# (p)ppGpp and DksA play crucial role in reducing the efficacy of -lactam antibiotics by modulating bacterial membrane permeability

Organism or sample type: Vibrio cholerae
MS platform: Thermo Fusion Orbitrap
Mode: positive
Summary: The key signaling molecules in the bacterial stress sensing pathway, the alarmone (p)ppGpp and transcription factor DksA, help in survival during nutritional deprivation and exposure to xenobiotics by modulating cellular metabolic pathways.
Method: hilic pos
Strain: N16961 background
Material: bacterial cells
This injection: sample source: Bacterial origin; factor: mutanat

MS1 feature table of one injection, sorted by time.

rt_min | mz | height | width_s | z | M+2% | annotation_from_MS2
3.61 | 291.070 | 5.0e5 | 25 | - | - |
3.61 | 305.028 | 1.9e5 | 25 | 1 | - |
3.61 | 308.041 | 9.6e4 | 25 | - | - |
3.72 | 420.138 | 1.4e5 | 11 | 1 | - |
3.75 | 458.093 | 1.1e5 | 11 | 1 | 8 |
3.78 | 302.196 | 2.5e6 | 12 | 1 | 1 |
3.87 | 152.057 | 2.4e6 | 19 | 1 | - |
3.87 | 190.013 | 1.3e6 | 18 | 1 | 8 |
3.87 | 227.968 | 8.4e4 | 18 | 1 | 18 |
3.90 | 174.039 | 1.3e5 | 18 | 1 | - |
3.90 | 268.104 | 8.5e4 | 23 | - | - | 2'-Deoxyguanosine, C10H13N5O4 [M+H]+
3.96 | 306.060 | 9.5e4 | 21 | 1 | - |
4.08 | 114.893 | 1.2e5 | 60 | - | - |
4.11 | 233.175 | 2.6e5 | 363 | - | - | C12H25O4+
4.14 | 139.050 | 4.4e5 | 11 | 1 | - | Urocanic acid, C6H6N2O2 [M+H]+
4.17 | 112.896 | 3.4e5 | 62 | - | - |
4.17 | 112.051 | 2.1e5 | 21 | 1 | - |
4.17 | 282.049 | 1.6e5 | 21 | - | - |
4.20 | 244.093 | 3.6e5 | 21 | 1 | - |
4.28 | 150.113 | 8.6e5 | 11 | 1 | - |
4.28 | 80.050 | 1.7e5 | 292 | - | - | C5H6N+
4.55 | 356.120 | 1.4e5 | 23 | 1 | - | C13H18N5O7+
4.58 | 394.076 | 1.1e5 | 21 | 1 | 7 |
4.61 | 166.086 | 1.2e6 | 25 | 1 | 1 | C9H12NO2+
4.61 | 120.081 | 3.3e5 | 25 | 1 | - | C8H10N+
4.64 | 260.053 | 2.0e5 | 18 | 1 | 9 |
4.73 | 132.102 | 1.4e6 | 21 | 1 | - | C6H14NO2+
4.73 | 86.097 | 2.7e5 | 23 | 1 | - |
4.73 | 205.097 | 9.6e4 | 21 | 1 | - | Tryptophan, C11H12N2O2 [M+H]+
4.88 | 322.055 | 2.7e6 | 19 | 1 | 7 | C10H13KN5O5+
4.91 | 284.099 | 7.3e6 | 16 | 1 | 1 | C10H14N5O5+
4.91 | 152.057 | 2.0e6 | 16 | 1 | - | C5H6N5O+
4.91 | 567.191 | 6.4e5 | 14 | 1 | 4 |
4.91 | 605.147 | 5.5e5 | 16 | 1 | 6 | C20H26KN10O10+
4.91 | 306.081 | 2.6e5 | 19 | 1 | - |
4.91 | 360.011 | 1.2e5 | 21 | - | - |
4.91 | 285.096 | 1.1e5 | 16 | 1 | 8 |
4.91 | 679.079 | 1.1e5 | 16 | 1 | 44 |
4.91 | 589.173 | 9.8e4 | 16 | 1 | - |
4.94 | 643.102 | 9.5e4 | 16 | 1 | 16 |
4.96 | 244.111 | 1.2e5 | 18 | 1 | 5 | C10H18N3O2S+
4.99 | 342.152 | 1.5e5 | 19 | - | - |
4.99 | 395.987 | 1.3e5 | 23 | - | - |
5.14 | 114.893 | 1.2e5 | 59 | - | - |
5.23 | 143.118 | 1.8e5 | 7 | - | - | C7H15N2O+
5.23 | 229.155 | 1.4e5 | 11 | 1 | - |
5.26 | 118.086 | 1.3e6 | 13 | 1 | - |
5.26 | 156.042 | 1.6e5 | 13 | - | - |
5.26 | 176.139 | 1.3e5 | 13 | 1 | - |
5.26 | 241.204 | 1.3e5 | 7 | 2 | - |
5.29 | 150.058 | 5.1e5 | 13 | 1 | - | Methionine, C5H11NO2S [M+H]+
5.29 | 186.160 | 8.6e4 | 7 | - | - |
5.32 | 158.154 | 1.5e6 | 7 | 1 | - |
5.32 | 133.032 | 9.9e4 | 13 | 1 | - |
5.38 | 247.058 | 2.0e6 | 9 | 1 | 2 |
5.38 | 285.014 | 5.3e5 | 9 | 1 | 8 |
5.38 | 322.970 | 3.2e5 | 9 | 1 | 13 |
5.38 | 197.001 | 2.0e5 | 7 | - | - |
5.38 | 155.974 | 1.8e5 | 7 | - | - |
5.38 | 306.996 | 1.2e5 | 9 | - | - |
5.38 | 269.040 | 1.1e5 | 9 | - | - |
5.38 | 396.902 | 1.1e5 | 11 | - | - |
5.38 | 569.020 | 1.0e5 | 5 | - | - |
5.50 | 185.165 | 9.3e4 | 7 | - | - | C10H21N2O+
5.53 | 118.086 | 5.2e5 | 11 | 1 | - |
5.53 | 72.081 | 1.3e5 | 11 | - | - |
5.56 | 129.102 | 1.0e5 | 7 | - | - | C6H13N2O+
5.59 | 182.081 | 4.6e5 | 9 | 1 | - | Tyrosine, C9H11NO3 [M+H]+
5.65 | 247.058 | 1.5e6 | 9 | 1 | 2 |
5.65 | 116.071 | 5.4e5 | 7 | 1 | - |
5.65 | 285.014 | 4.6e5 | 9 | 1 | 8 |
5.65 | 322.970 | 3.0e5 | 9 | 1 | 17 |
5.65 | 258.170 | 2.9e5 | 7 | 1 | - | C13H24NO4+
5.65 | 215.223 | 1.6e5 | 39 | - | - | C11H27N4+
5.65 | 306.996 | 1.3e5 | 9 | 1 | - |
5.65 | 159.113 | 9.9e4 | 9 | - | - | C7H15N2O2+
5.65 | 269.040 | 9.1e4 | 9 | - | - |
5.68 | 203.223 | 2.8e5 | 30 | - | - | Spermine, C10H26N4 [M+H]+
5.68 | 263.070 | 1.0e5 | 14 | - | - |
5.71 | 181.028 | 2.5e5 | 55 | 1 | - |
5.74 | 140.002 | 2.8e5 | 48 | 1 | - |
5.74 | 200.023 | 9.1e4 | 37 | 1 | - |
5.77 | 112.896 | 3.3e5 | 61 | - | - |
5.77 | 234.917 | 9.6e4 | 32 | 1 | 24 |
5.80 | 136.940 | 4.0e5 | 37 | 1 | 17 |
5.85 | 141.114 | 1.1e5 | 9 | - | - | Methenamine, C6H12N4 [M+H]+
5.85 | 176.875 | 9.3e4 | 23 | - | - |
5.94 | 261.145 | 1.2e5 | 9 | 1 | - |
5.94 | 161.092 | 9.6e4 | 7 | - | - |
5.97 | 143.082 | 2.5e5 | 7 | - | - |
5.97 | 768.123 | 1.2e5 | 7 | 1 | - | Coenzyme a, C21H36N7O16P3S [M+H]+
5.97 | 210.941 | 1.1e5 | 9 | - | - |
6.00 | 680.110 | 2.1e5 | 7 | - | - | C20H32N3O19P2+
6.03 | 718.066 | 9.8e4 | 7 | - | - |
6.03 | 276.108 | 8.4e4 | 7 | - | - |
6.06 | 608.089 | 6.8e5 | 7 | 1 | - |
6.06 | 90.055 | 6.0e5 | 7 | - | - |
6.06 | 560.079 | 4.3e5 | 9 | 1 | - | C15H24N5O14P2+
6.06 | 646.045 | 3.7e5 | 7 | 1 | - |
6.06 | 193.118 | 1.9e5 | 9 | - | - | C7H17N2O4+
